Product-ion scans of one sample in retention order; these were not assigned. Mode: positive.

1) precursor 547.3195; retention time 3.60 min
strong (>30%): 530.3033 529.3951 417.3579
medium (5-30%): 538.7092 528.6423 515.5430 512.2814 511.3063 503.1360 501.4920 489.3137 487.3453 473.2979 471.3600 470.3323 459.3397 449.0601 433.2449 431.2507 429.1096 419.1944 415.2646 339.3831 311.2631 309.2910 303.2698 227.1431 153.1711

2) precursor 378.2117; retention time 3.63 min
strong (>30%): 361.2032 360.1642 248.1978 157.1318 141.1143 123.1321 115.1456 113.0980 111.1205 99.0558
medium (5-30%): 350.3188 343.2747 342.3213 335.2757 318.2497 297.3441 290.2746 171.0624 164.9364 155.1625 142.1411 139.1073 137.1792 135.1449 131.1097 121.1517 117.0759 95.0941

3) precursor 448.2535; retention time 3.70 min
strong (>30%): 431.2537 430.3385 318.2716 169.0794
medium (5-30%): 429.3293 413.2526 397.2803 388.2566 381.3250 371.3282 204.1132 187.2160 181.2141 165.1834 157.0218 155.1241 141.0639 139.1479 137.0874 127.1589 125.1359 123.1445 115.0217 113.0995 109.1354 101.1402 99.0585 97.0891

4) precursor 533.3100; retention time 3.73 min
strong (>30%): 524.8883 516.2825 515.3279 475.2180 473.3539 403.2835
medium (5-30%): 521.8094 514.6218 498.2887 497.3764 489.3168 487.4223 477.3091 472.7180 471.3226 459.2746 457.2490 456.3400 445.2753 435.1852 433.3265 419.3043 413.2903 345.1902 343.1628 289.1409 270.9858 255.1575

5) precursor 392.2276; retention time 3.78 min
strong (>30%): 375.1445 374.3102 357.1649 157.0624 99.0747
medium (5-30%): 384.2855 373.2516 356.3970 341.2440 332.2799 329.2625 315.2244 280.2284 262.1728 205.2159 185.1556 173.0197 171.1117 169.0028 165.1502 148.9466 126.9980 125.1269 123.0413 115.1072 112.9766 111.0358 97.0301

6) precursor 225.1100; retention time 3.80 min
strong (>30%): 207.1548
medium (5-30%): 197.1297 189.1522 183.1374 179.1537 169.2037 166.9999 165.1954 161.0623 153.1595 151.0403 137.1010 123.1447 115.1378 81.0548 55.0461
weak (<5%): 135.1732 97.1292

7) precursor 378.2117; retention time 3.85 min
strong (>30%): 361.2534 360.2318 248.2071 123.0855 115.0986 113.0736 99.1346 97.1200
medium (5-30%): 343.3421 342.3890 334.3534 332.3214 331.2912 318.1572 315.2712 311.2924 287.2827 265.2808 231.1593 191.2255 159.1262 157.0477 155.1601 149.1344 141.1165 131.1573 125.1374 109.1401

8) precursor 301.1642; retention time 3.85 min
strong (>30%): 284.1581 283.1640
medium (5-30%): 265.1248 259.0287 257.2935 256.1370 255.2550 245.1822 243.0307 241.1268 240.2671 237.1406 231.0760 215.1736 213.0793 211.0060 203.2044 201.1563 191.0568 189.2223 179.1438 171.0796 153.0966 149.1396 123.0748 113.0437 97.0493 95.1106

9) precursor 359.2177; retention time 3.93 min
strong (>30%): 342.2899 341.3141
medium (5-30%): 331.3685 324.1785 323.2960 317.2029 315.2180 313.2975 301.2239 299.0988 297.2009 295.1292 287.1710 285.1159 271.2716 259.1511 255.1784 241.1875 231.1186 227.2245 213.1140 197.0477 180.9918 169.1745 137.1204 125.0443 123.0975 109.1319

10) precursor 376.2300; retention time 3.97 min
strong (>30%): 359.2432 341.1906 157.0508 99.0213
medium (5-30%): 358.2645 357.3809 299.2280 169.0927 123.0740 115.1164 113.0739 111.0819 109.0686 97.0213
weak (<5%): 340.3090 313.0370 125.0942

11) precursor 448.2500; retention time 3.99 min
strong (>30%): 431.2490 413.1369 318.2219 169.1837
medium (5-30%): 430.4774 429.4263 403.2794 397.3305 388.3900 385.3069 381.2954 371.2678 301.2695 243.1418 204.2135 187.0875 157.1631 141.0720 137.1083 125.0842 123.0594 115.0646 113.0491 111.1017 109.0812 101.1117 99.0485 97.0767

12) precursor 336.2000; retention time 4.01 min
strong (>30%): 318.1359
medium (5-30%): 319.2034 301.2107 300.2242 292.2251 290.2556 278.2542 276.1812 248.2276 222.2646 141.1563 115.1107 113.1324 97.1241
weak (<5%): 262.1684 101.1140 99.0755

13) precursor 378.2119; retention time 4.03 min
strong (>30%): 361.2099 360.2642 343.3589 248.2400 157.1147 115.0741 101.0844 99.0657
medium (5-30%): 359.2891 332.3661 320.2237 318.3317 287.2751 261.2975 231.2397 191.2276 155.1692 149.1779 141.0439 139.1500 132.1512 129.0042 127.1301 123.1651 109.0434 93.0669 87.1214 85.0629

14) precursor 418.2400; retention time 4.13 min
strong (>30%): 401.2177
medium (5-30%): 400.1544 383.2411 367.3293 358.3612 341.1991 157.0980 125.1675 123.1059 115.0670 113.0625 111.0981 99.0778
weak (<5%): 283.3472 171.1904 169.1334 127.0966 101.1093

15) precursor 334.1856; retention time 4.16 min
strong (>30%): 317.1304 316.2418 171.0154 169.1167 149.0618 101.1313 97.1293
medium (5-30%): 299.2763 281.0714 274.1028 271.3296 259.1332 243.2699 202.7865 187.1179 162.9338 157.1400 155.1218 153.0362 143.1728 141.1494 131.1346 123.1127 115.0480 113.1459 111.1415 109.1313
weak (<5%): 253.0764

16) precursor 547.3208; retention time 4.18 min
strong (>30%): 530.3525 529.3972 417.3226
medium (5-30%): 538.7683 528.7457 515.3138 512.3530 511.5635 503.3485 501.3919 489.3587 487.2448 473.2581 471.4102 470.5072 459.3281 449.1908 427.2486 361.3190 359.2034 357.2135 311.2240 302.2219 263.1830 255.1743 227.2253 179.1721 123.0548

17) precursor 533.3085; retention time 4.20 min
strong (>30%): 524.9304 516.3062 515.3356 473.3450 403.2348
medium (5-30%): 498.3105 497.2552 489.1954 487.2979 477.3661 475.3112 471.4908 459.2861 457.3564 456.3881 445.4068 435.2333 433.3332 429.2696 419.3779 417.3690 413.2308 401.2994 343.2786 329.2314 195.2104 179.1583 122.9013

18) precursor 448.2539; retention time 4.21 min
strong (>30%): 431.2396 430.3233 318.2126 169.0893
medium (5-30%): 429.3463 413.2941 392.1253 388.2672 385.2934 381.3242 371.1118 229.0685 211.0298 204.1499 187.0451 157.1026 155.0872 141.1170 137.0918 125.0932 123.0953 115.1324 113.0641 111.1178 109.0186 101.1166 99.0983 97.0168

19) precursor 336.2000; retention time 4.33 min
strong (>30%): 319.2286 318.1907
medium (5-30%): 301.0917 300.3462 290.2700 285.1951 278.1078 276.1577 272.2479 222.2345 206.1133 164.1125 123.0985 115.0350
weak (<5%): 294.2729 280.2287 262.1510 185.0931 131.0622 121.1091 109.0803 101.0099

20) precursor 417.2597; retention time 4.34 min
strong (>30%): 401.2347 400.3430
medium (5-30%): 383.2460 373.0334 358.2830 341.2270 288.2123 157.0812 141.0901 139.1315 123.0636 113.0975 111.0862 99.1250 97.0600
weak (<5%): 399.3759 367.3882 360.2159 355.2590 343.2868 313.3070 227.2002 125.0787

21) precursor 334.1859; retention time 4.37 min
strong (>30%): 317.2017 316.1885 171.0376 169.1298 101.0810 97.0878
medium (5-30%): 306.3740 299.1749 298.3153 274.1774 259.2448 234.1494 218.1226 204.1380 167.1118 157.0716 155.0924 153.0268 148.9706 141.1438 129.0879 123.1065 115.1294 113.0664 110.9539 109.1182 99.0764
weak (<5%): 263.1216

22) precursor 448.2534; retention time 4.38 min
strong (>30%): 431.2538 392.1543 391.1078
medium (5-30%): 430.4188 429.4476 413.2118 381.3107 371.1871 318.2792 204.2128 187.1576 169.1466 157.0339 141.1185 125.1238 123.0955 115.0715 113.0265 111.1409 109.0945 101.0440 99.0543 97.0528
weak (<5%): 127.0471

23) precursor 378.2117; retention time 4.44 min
strong (>30%): 361.3201 360.3243 248.2653 157.0929 141.1827 123.0195 115.0843
medium (5-30%): 343.3185 342.4143 320.2849 318.3343 314.6738 311.3144 301.3687 289.3608 287.0862 264.7769 231.1898 191.2273 181.2353 171.2036 139.1267 137.0672 131.1100 127.0774 125.1101 111.0997 83.1106

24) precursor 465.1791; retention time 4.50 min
strong (>30%): 433.2091 387.1881
medium (5-30%): 409.1753
weak (<5%): 447.3083 331.1582

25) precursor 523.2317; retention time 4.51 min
strong (>30%): 505.3862 465.1753
medium (5-30%): 506.2921 504.5143 487.4717 477.4066 463.3310 461.4095 435.3923 425.1154 423.3542 409.2872 407.3384 393.1762 391.2158 367.1840 365.2315 337.1724 335.2329 323.2859 321.3261 311.1825 309.1357 293.1319 279.2302 237.0850 136.9404 123.0443

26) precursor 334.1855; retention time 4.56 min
strong (>30%): 317.1655 316.2369 169.1212 97.0550
medium (5-30%): 298.9295 288.3170 276.1237 274.1929 267.1925 243.1360 204.1734 171.1155 167.1498 165.1563 157.0948 149.1692 141.0392 131.0806 123.0873 115.0827 113.1093 111.1350 109.0572 101.0652 99.0902
weak (<5%): 306.1862 289.3278 271.2252

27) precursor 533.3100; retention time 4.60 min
strong (>30%): 524.7762 516.3330 515.3746 473.2829 403.3022
medium (5-30%): 521.8717 514.4371 498.2637 497.2084 489.3327 487.3557 482.3842 477.2298 475.3433 471.2682 459.2599 445.3982 435.1029 433.2901 419.1536 413.1642 388.9608 347.2577 345.2303 343.2199 271.1620 255.0910 181.1079

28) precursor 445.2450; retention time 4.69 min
strong (>30%): 428.3597 427.3384
medium (5-30%): 436.8608 429.1462 426.4964 413.2469 410.2719 409.1803 400.1366 399.3583 389.1973 387.2495 385.2709 371.3123 367.1960 355.2555 347.1986 325.2049 315.0234 313.1811 311.2975 297.1619 277.2351 269.1278 255.0994 253.0241 239.2177 183.1071

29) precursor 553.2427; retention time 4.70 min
strong (>30%): 535.3683 495.2639
medium (5-30%): 534.3278 493.3154 479.3465 465.3244 423.2504 365.2701 323.2418 309.2505 295.1683 293.2146 251.1316
weak (<5%): 536.4364 509.2913 507.4635 433.3011 381.2685 367.2404 265.0675 237.1795

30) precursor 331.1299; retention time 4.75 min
strong (>30%): 275.0730 231.1163 174.9990
medium (5-30%): 313.2115 227.0532 181.0192 83.1168
weak (<5%): 314.2488

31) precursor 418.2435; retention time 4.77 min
strong (>30%): 402.2117 401.2368
medium (5-30%): 391.2961 384.3160 383.3712 377.3723 373.3715 363.3307 361.1744 359.2625 331.2310 319.3445 307.1646 301.1452 289.1975 245.1273 123.1186
weak (<5%): 375.2738 356.3324 305.2402 299.2049 233.1170 223.0633 207.2030 151.0437 99.0525

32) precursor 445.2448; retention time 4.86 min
strong (>30%): 436.8264 429.1634 428.2470 427.2287
medium (5-30%): 410.2950 409.3678 403.2599 401.3619 400.2947 399.3202 389.1328 387.1825 385.1704 371.2491 369.1918 363.1600 357.2910 355.1022 347.2265 329.2895 325.2358 315.0045 313.1720 255.1781 253.2660 181.0802 137.1244 123.0145

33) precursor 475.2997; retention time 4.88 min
strong (>30%): 459.2762
medium (5-30%): 458.2883 457.3142 441.2596 425.3587 416.3042 399.2897 346.2481 215.2191 181.0635 169.0614 157.0546 137.0524 123.1128 113.0260 111.0063 109.0965
weak (<5%): 440.3485 419.3766 409.3609 115.1452

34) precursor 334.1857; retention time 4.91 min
strong (>30%): 317.2635 316.3042 169.1854 101.0994
medium (5-30%): 299.1198 280.1840 215.1814 203.2205 171.2129 167.0651 157.1440 155.1881 141.1290 129.0876 127.0634 123.1048 113.1229 111.1453 109.0808 99.1092 95.0962
weak (<5%): 298.2110 260.1212 243.1179 181.1894 165.1853 160.0130 131.0042

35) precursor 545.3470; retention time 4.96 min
strong (>30%): 528.3942 527.3281 485.2631 415.3526
medium (5-30%): 510.4247 509.3302 501.4793 500.8362 499.5115 487.3918 486.4911 483.3647 471.4164 457.3532 447.2761 413.0119 399.2105 371.2384 357.2263 355.2958 328.2295 327.2432 325.1511 301.2379 268.9825 267.2396 255.2123 179.1118

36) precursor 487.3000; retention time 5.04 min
strong (>30%): 375.1722
medium (5-30%): 431.2347 319.1095

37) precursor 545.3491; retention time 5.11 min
strong (>30%): 528.3477 527.3484
medium (5-30%): 526.2621 510.3395 509.3798 501.3736 489.3829 487.2475 485.2169 469.2985 468.3998 457.3466 429.2997 427.3803 415.1608 391.3124 385.3819 371.2273 357.1988 340.9139 300.9988 286.8595 273.1161 253.0714 251.1866 236.8650 208.9846 171.2016

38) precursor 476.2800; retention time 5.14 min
strong (>30%): 459.2570
medium (5-30%): 458.3075 457.3440 441.2465 425.2117 420.2589 419.2711 416.1881 399.2614 346.1804 329.0947 215.1129 179.2067 156.9704 137.0420 123.1219 113.0922 111.0475 99.0329
weak (<5%): 418.2805 409.1898 401.1553 181.1818 171.0839 169.0728 115.0726

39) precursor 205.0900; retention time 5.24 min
strong (>30%): 187.1428 177.2275 163.2037 148.9556
medium (5-30%): 161.1390 159.1815 147.1759 145.0379 135.0816 123.0678 121.1606 111.1390
weak (<5%): 133.1211

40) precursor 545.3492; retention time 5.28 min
strong (>30%): 528.3797 527.3718 526.7356 510.3730 489.0768 415.2137
medium (5-30%): 513.4394 501.1241 471.2090 441.3814 425.4023 417.2856 408.3362 399.2891 371.1132 359.1723 357.4421 355.1592 343.3179 325.2512 321.2733 289.3316 282.9910 267.2673 253.1042 197.1215 181.1268 123.0358

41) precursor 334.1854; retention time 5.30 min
strong (>30%): 317.2659 316.2514
medium (5-30%): 299.2524 274.1927 270.8933 241.2956 204.2289 171.0990 169.1482 153.1314 143.1223 141.1171 131.0867 123.1642 115.1363 113.1101 111.1382 109.0461 95.1186
weak (<5%): 306.2989 276.1906 246.1015 221.0905 215.2213 155.1626 147.0952 125.1589 80.9028

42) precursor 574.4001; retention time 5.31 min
strong (>30%): 557.3676 556.5379 539.2820
medium (5-30%): 555.5705 529.5020 523.4020 521.3839 516.4635 515.3661 511.4684 499.4012 498.3126 497.1360 486.3824 485.4083 444.3632 443.4604 401.2657 325.3358 269.2401 255.2698 217.2380 213.1080 197.2540 195.1405 157.0854 137.0624 123.0286

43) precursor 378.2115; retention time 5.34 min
strong (>30%): 361.2097 360.2719 343.3457 322.1205 248.2133 157.0648 141.1330 123.1200 115.1258 113.0739 111.1514
medium (5-30%): 359.3807 342.3282 334.2558 327.2941 318.0940 290.1828 231.1457 189.1825 169.2188 153.0448 147.1882 142.0609 139.0580 137.1377 131.1574 125.1314 95.1317

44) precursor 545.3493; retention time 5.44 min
strong (>30%): 545.3447 528.3465 527.5121 526.4810 510.3867 499.3747 485.2886 415.3497 357.1948 229.2606
medium (5-30%): 501.2444 497.4042 482.1984 468.2380 457.2664 455.2723 429.4683 427.3517 363.0670 341.2882 289.1297 277.1554 251.1874 249.2623 239.2549 225.0978 208.8588 162.9603

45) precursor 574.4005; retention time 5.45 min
strong (>30%): 557.4470 556.4808 539.4442
medium (5-30%): 555.5110 538.8135 497.2834 444.3595 401.3192 123.0340
weak (<5%): 521.3761 499.4028 443.3887 211.2245 197.1465

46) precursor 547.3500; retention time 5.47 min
strong (>30%): 530.4838 529.4054
medium (5-30%): 528.4786 515.3180 512.3899 511.5699 503.4267 501.3507 489.3186 488.3597 487.3849 485.5127 459.3151 443.2622 417.2724 389.3782 387.3730 362.2278 361.2139 331.3071 311.2032 303.3137 291.2769
weak (<5%): 473.4386 401.3889 269.0609

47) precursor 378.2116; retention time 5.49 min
strong (>30%): 361.3024 360.3719 322.2100 248.2079 157.0580 141.1838 123.0806 115.1256 113.1394 101.1223 97.0772
medium (5-30%): 342.3651 336.2645 321.1452 295.2719 237.2754 231.0124 193.1245 177.0981 159.1721 155.1617 127.1242 125.0646 124.0231 111.0894 95.0733 91.1164 85.1147

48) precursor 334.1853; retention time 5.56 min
strong (>30%): 317.1187 316.2040 97.0536
medium (5-30%): 306.3459 299.2785 298.3544 288.1815 276.2589 274.1614 258.2704 246.2324 220.2352 204.0507 187.1906 171.1393 169.1180 167.0935 165.1317 157.1536 149.1047 141.0882 137.1467 131.1007 123.1153 115.1442 113.0891 111.1278 99.1367

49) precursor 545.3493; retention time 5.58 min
strong (>30%): 528.3421
medium (5-30%): 527.1541 510.1001 509.3115 487.4377 486.1363 485.2424 482.3448 457.2801 455.0719 441.3870 430.4987 397.6792 390.9368 357.8831 355.4094 342.3941 341.2719 314.2789 311.2278 301.1732 283.2099 279.2313 273.3273 201.1833 139.0543 137.1569 123.1147

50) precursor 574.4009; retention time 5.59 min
strong (>30%): 557.3782 556.4863 539.2615
medium (5-30%): 555.5566 500.0410 498.9305 497.0831 488.3406 444.3521 401.3798 330.2736 311.2114 271.3098 269.2001
weak (<5%): 521.3556 515.3798 514.3370 513.5064 487.3348 369.3053 329.2491 295.0659 289.2210 211.1223 141.1391 137.1427 123.1493

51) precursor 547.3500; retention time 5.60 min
strong (>30%): 530.3917 529.3986
medium (5-30%): 538.7611 528.5322 515.3899 512.3912 503.4351 501.3930 489.3864 488.3832 487.3669 485.5173 475.4440 459.3866 449.2044 433.3167 431.3589 418.9203 417.3219 374.2997 362.3481 311.3869 229.2080
weak (<5%): 511.4896 502.5499 457.3400 309.3270 137.0549

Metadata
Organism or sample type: Homo sapiens
Acquired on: LTQ Orbitrap Velos
Study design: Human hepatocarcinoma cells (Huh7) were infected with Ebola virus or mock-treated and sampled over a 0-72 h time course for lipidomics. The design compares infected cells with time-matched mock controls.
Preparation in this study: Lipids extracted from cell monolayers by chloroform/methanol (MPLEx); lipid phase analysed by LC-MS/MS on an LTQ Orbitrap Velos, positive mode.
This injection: time: 24 h; treatment: Ebola virus infection; extract: chloroform/methanol lipid phase (MPLEx); method: lipidomics LC-MS/MS positive mode, LTQ Orbitrap Velos; material: hepatocarcinoma cell line cells
Dataset: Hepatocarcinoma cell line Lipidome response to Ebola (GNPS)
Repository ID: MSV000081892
